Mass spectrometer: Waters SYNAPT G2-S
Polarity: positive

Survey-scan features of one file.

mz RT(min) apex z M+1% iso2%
342.716 15.98 5.9e2 2 45 -
205.159 15.99 6.4e2 - - -
175.623 16.00 5.9e2 - - -
447.247 16.01 6.2e2 1 19 -
402.726 16.03 4.6e2 - - -
491.270 16.04 5.7e2 1 31 -
343.219 16.05 5.4e2 - - -
98.974 16.06 4.4e2 - - -
98.974 16.14 4.7e2 - - -
175.622 16.15 5.6e2 - - -
342.716 16.20 5.7e2 - - -
308.703 16.23 7.6e2 1 12 -
205.157 16.26 5.0e2 2 32 -
491.266 16.36 4.4e2 1 35 -
447.247 16.36 5.0e2 - - -
308.702 16.37 4.9e2 - - -
402.727 16.40 5.1e2 - - -
447.244 16.41 5.7e2 - - -
331.710 16.41 5.4e2 - - -
513.303 16.41 4.9e2 1 41 -
111.090 16.41 4.7e2 - - -
331.208 16.42 1.4e3 - - -
205.158 16.48 5.5e2 2 27 -
447.241 16.55 4.7e2 - - -
402.724 16.57 5.2e2 2 41 -
491.269 16.58 5.2e2 - - -
342.715 16.58 6.2e2 - - -
758.185 16.58 5.6e2 - - -
98.974 16.61 5.9e2 - - -
331.709 16.65 7.5e2 - - -
343.217 16.68 4.7e2 2 25 -
205.159 16.69 7.4e2 - - -
170.125 16.69 4.7e2 - - -
342.717 16.69 6.0e2 - - -
386.741 16.71 4.6e2 - - -
447.242 16.80 4.8e2 - - -
342.716 16.82 6.7e2 1 16 -
308.703 16.85 4.6e2 - - -
175.623 16.88 6.5e2 - - -
402.724 16.90 5.2e2 - - -
365.222 16.94 5.5e2 - - -
250.213 16.94 4.8e2 - - -
402.729 17.00 4.7e2 2 65 -
175.622 17.01 7.3e2 - - -
342.717 17.01 5.5e2 - - -
402.724 17.03 4.7e2 - - -
447.245 17.05 6.5e2 - - -
205.159 17.12 6.5e2 - - -
342.717 17.14 6.0e2 - - -
111.090 17.16 5.0e2 - - -
343.217 17.19 4.6e2 - - -
491.271 17.19 5.2e2 - - -
365.223 17.23 4.5e2 - - -
331.206 17.25 4.5e2 2 50 -
175.622 17.26 8.2e2 - - -
98.974 17.26 7.0e2 - - -
342.716 17.27 6.3e2 2 51 -
439.159 17.28 6.8e2 - - -
342.715 17.30 5.4e2 1 23 -
365.223 17.33 5.6e2 - - -
342.716 17.34 6.4e2 2 50 -
175.623 17.35 7.4e2 - - -
386.740 17.38 4.7e2 - - -
158.994 17.40 4.7e2 - - -
491.270 17.44 4.6e2 - - -
377.174 17.53 5.7e2 - - -
291.136 17.53 5.3e2 - - -
210.181 17.56 5.3e2 - - -
269.218 17.57 4.5e2 1 30 -
111.090 17.61 5.1e2 - - -
124.022 17.62 5.4e2 - - -
342.717 17.64 5.2e2 - - -
111.090 17.70 4.5e2 - - -
142.033 17.71 6.7e2 - - -
143.017 17.75 8.0e2 - - -
124.023 17.78 1.2e3 - - -
491.269 17.90 4.8e2 - - -
170.126 17.93 4.8e2 - - -
457.169 17.97 4.5e2 - - -
264.227 18.04 5.4e2 - - -
124.023 18.19 6.1e2 - - -
491.268 18.21 4.9e2 1 47 -
329.245 18.22 4.9e2 - - -
447.249 18.22 5.0e2 - - -
447.244 18.26 5.3e2 - - -
170.126 18.27 4.6e2 - - -
124.023 18.28 5.0e2 - - -
291.132 18.29 5.2e2 - - -
158.995 18.29 4.7e2 - - -
491.270 18.37 4.5e2 - - -
285.330 18.44 6.5e2 - - -
124.023 18.44 6.1e2 - - -
447.245 18.44 4.9e2 - - -
104.069 18.51 5.6e2 - - -
329.245 18.52 6.2e2 - - -
170.126 18.66 7.3e2 - - -
158.994 18.71 4.7e2 - - -
329.245 18.75 6.2e2 - - -
447.244 18.80 5.6e2 - - -
786.215 18.81 6.7e2 - - -
